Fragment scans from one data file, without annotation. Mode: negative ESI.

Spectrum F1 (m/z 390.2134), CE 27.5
61.9883 = 999

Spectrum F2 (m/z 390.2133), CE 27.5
61.9883 = 999

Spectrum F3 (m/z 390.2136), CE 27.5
61.9883 = 999 | 59.0139 = 98

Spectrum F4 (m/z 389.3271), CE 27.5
59.0138 = 999

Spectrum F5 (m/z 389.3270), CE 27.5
59.0138 = 999

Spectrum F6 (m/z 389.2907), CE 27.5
59.0138 = 999

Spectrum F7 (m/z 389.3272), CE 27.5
59.0138 = 999

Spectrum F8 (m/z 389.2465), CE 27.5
85.0295 = 357 | 68.0736 = 195 | 61.9883 = 865 | 59.0137 = 999

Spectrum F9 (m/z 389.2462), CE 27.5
344.5557 = 212 | 344.0702 = 205 | 339.4752 = 223 | 277.4071 = 208 | 104.4667 = 179 | 94.8099 = 186 | 70.6012 = 664 | 61.9883 = 615 | 59.0138 = 999

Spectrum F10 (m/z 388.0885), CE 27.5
61.9883 = 999

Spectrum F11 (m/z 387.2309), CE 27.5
225.1859 = 319 | 116.9284 = 490 | 70.0300 = 821 | 61.9882 = 999 | 59.0137 = 491

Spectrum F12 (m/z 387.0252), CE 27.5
330.0695 = 108 | 329.0665 = 999 | 315.0466 = 91 | 314.0432 = 916 | 299.0195 = 429 | 271.0249 = 129 | 255.0296 = 40 | 227.0351 = 54 | 183.0446 = 42 | 165.9906 = 85 | 164.9832 = 79 | 133.0293 = 43 | 61.9883 = 56

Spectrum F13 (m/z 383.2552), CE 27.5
61.9883 = 999

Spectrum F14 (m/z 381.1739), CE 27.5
381.1741 = 785 | 117.9288 = 62 | 116.9286 = 999 | 115.9208 = 310 | 99.9258 = 628 | 96.9601 = 158

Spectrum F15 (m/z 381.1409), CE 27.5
161.0639 = 99 | 160.0871 = 42 | 159.0847 = 999 | 93.0014 = 120 | 91.0221 = 425 | 74.9908 = 244

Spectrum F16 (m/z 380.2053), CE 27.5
380.2037 = 82 | 61.9883 = 999

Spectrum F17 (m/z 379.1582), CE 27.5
379.1581 = 693 | 117.9289 = 55 | 116.9286 = 999 | 115.9208 = 352 | 99.9259 = 731

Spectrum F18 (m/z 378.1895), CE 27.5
378.1892 = 53 | 61.9883 = 999

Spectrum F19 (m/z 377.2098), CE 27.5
342.2371 = 120 | 341.2327 = 999 | 225.1502 = 69 | 171.1026 = 213 | 84.0216 = 81 | 59.0137 = 40

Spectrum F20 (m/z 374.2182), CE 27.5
61.9883 = 999

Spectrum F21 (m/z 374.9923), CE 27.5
374.9920 = 70 | 218.0063 = 45 | 217.0029 = 999 | 201.0254 = 47 | 174.9925 = 265 | 59.0138 = 745

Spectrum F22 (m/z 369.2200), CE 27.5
311.1672 = 606 | 198.0003 = 336 | 149.0979 = 450 | 106.1298 = 340 | 77.9713 = 315 | 76.9695 = 330 | 67.0192 = 309 | 61.9883 = 999

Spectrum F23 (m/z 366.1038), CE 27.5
61.9883 = 999

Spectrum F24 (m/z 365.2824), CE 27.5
298.8787 = 300 | 291.1942 = 253 | 258.1888 = 271 | 217.2329 = 321 | 149.0993 = 302 | 137.0595 = 306 | 102.1139 = 282 | 96.9598 = 409 | 61.9881 = 635 | 59.0137 = 999

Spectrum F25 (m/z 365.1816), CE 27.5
61.9883 = 298 | 59.0138 = 999

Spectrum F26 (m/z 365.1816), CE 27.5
59.0138 = 999

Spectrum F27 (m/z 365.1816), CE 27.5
61.9883 = 298 | 59.0138 = 999

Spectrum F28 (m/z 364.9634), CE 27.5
222.9520 = 731 | 206.9744 = 49 | 180.9415 = 82 | 61.9883 = 999

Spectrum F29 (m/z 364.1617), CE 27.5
305.1651 = 82 | 304.1661 = 915 | 303.1675 = 129 | 302.1691 = 62 | 288.1340 = 136 | 220.0711 = 154 | 219.0694 = 107 | 61.9883 = 540 | 61.0180 = 65 | 60.0172 = 112 | 59.0138 = 999

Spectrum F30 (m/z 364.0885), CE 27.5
61.9883 = 999

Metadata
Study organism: Zanthoxylum armatum
Acquired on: Q Exactive
Project: Reference metabolome of Zanthoxylum armatum, several tissues, redundant spectra removed
